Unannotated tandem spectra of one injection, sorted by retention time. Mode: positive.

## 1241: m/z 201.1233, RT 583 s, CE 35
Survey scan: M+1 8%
157.085 (1000); 158.087 (67); 116.003 (61)

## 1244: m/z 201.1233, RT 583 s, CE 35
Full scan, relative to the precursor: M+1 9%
157.081 (1000); 158.116 (73); 116.081 (68)

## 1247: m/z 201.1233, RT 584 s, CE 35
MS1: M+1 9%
157.068 (1000); 158.179 (79); 116.108 (48)

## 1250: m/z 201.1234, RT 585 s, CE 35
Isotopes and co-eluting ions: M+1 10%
157.080 (1000); 158.165 (86); 116.085 (70)

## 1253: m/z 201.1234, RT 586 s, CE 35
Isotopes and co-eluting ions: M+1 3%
157.121 (1000); 158.111 (98); 115.972 (70)

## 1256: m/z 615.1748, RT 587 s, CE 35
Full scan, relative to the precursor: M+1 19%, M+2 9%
308.101 (1000)

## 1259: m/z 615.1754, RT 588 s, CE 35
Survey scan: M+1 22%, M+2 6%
308.064 (1000)

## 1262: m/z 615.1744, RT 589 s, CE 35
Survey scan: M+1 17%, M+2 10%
308.055 (1000)

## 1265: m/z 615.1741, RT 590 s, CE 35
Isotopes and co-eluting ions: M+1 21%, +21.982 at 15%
308.083 (1000)

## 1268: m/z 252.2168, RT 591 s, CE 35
207.078 (1000); 122.075 (113); 208.143 (108); 234.049 (70); 220.132 (48)

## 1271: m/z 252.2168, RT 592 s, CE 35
207.069 (1000); 208.144 (105); 121.922 (90); 234.068 (61); 175.041 (41)

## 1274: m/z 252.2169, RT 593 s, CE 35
207.129 (1000); 208.078 (92); 122.126 (87); 234.191 (48)

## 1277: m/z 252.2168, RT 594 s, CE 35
207.056 (1000); 208.184 (109); 122.100 (56); 232.935 (45)

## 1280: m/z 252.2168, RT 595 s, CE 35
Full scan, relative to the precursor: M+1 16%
207.081 (1000); 208.147 (116); 121.843 (50)

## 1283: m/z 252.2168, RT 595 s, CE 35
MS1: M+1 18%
207.126 (1000); 208.097 (93); 122.017 (46)

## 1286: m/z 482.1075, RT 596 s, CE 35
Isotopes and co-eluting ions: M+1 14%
308.061 (1000); 353.014 (553); 178.994 (170); 309.090 (93); 353.971 (71);
407.207 (45); 162.056 (44)

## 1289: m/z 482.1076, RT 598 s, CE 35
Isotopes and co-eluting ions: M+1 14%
308.126 (1000); 353.097 (557); 179.151 (151); 309.176 (106); 354.214 (58);
407.219 (48); 162.037 (42)

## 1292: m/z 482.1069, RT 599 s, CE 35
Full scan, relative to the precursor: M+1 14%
308.049 (1000); 353.005 (589); 179.003 (154); 309.143 (96); 354.078 (63);
162.123 (48)

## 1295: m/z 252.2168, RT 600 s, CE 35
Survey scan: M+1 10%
207.092 (1000); 208.159 (76)

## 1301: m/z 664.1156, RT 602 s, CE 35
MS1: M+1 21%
541.926 (1000); 524.031 (933); 525.002 (148); 542.993 (134); 232.104 (57);
428.075 (40)

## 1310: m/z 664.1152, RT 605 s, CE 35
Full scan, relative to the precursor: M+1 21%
541.928 (1000); 524.001 (896); 542.961 (149); 524.992 (142); 232.092 (56)

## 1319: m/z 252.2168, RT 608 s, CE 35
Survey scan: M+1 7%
207.071 (1000); 208.005 (74)

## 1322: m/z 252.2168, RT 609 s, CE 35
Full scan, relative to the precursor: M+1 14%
207.067 (1000); 208.176 (87)

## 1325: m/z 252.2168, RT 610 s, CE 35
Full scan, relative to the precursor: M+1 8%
207.065 (1000); 208.179 (88)

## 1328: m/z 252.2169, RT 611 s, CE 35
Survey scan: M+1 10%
207.085 (1000); 208.079 (107)

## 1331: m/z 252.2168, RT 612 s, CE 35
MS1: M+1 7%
207.090 (1000); 208.104 (80)

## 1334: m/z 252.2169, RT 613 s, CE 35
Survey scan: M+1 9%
207.047 (1000); 208.192 (79)

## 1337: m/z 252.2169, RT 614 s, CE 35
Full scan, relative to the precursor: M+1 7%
207.099 (1000); 208.111 (85)

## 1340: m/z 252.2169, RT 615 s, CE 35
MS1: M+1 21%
207.011 (1000); 208.143 (89)

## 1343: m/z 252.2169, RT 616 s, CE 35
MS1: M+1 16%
207.086 (1000); 208.130 (100); 175.116 (45)

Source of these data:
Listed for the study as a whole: Lotus japonicus, blank sample
Acquired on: LTQ-FT (Thermo Fisher Scientific)
This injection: ecotype: MG-20; organism: Lotus japonicus; tissue: flower
Title: Lotus japonicus flower metabolite analysis
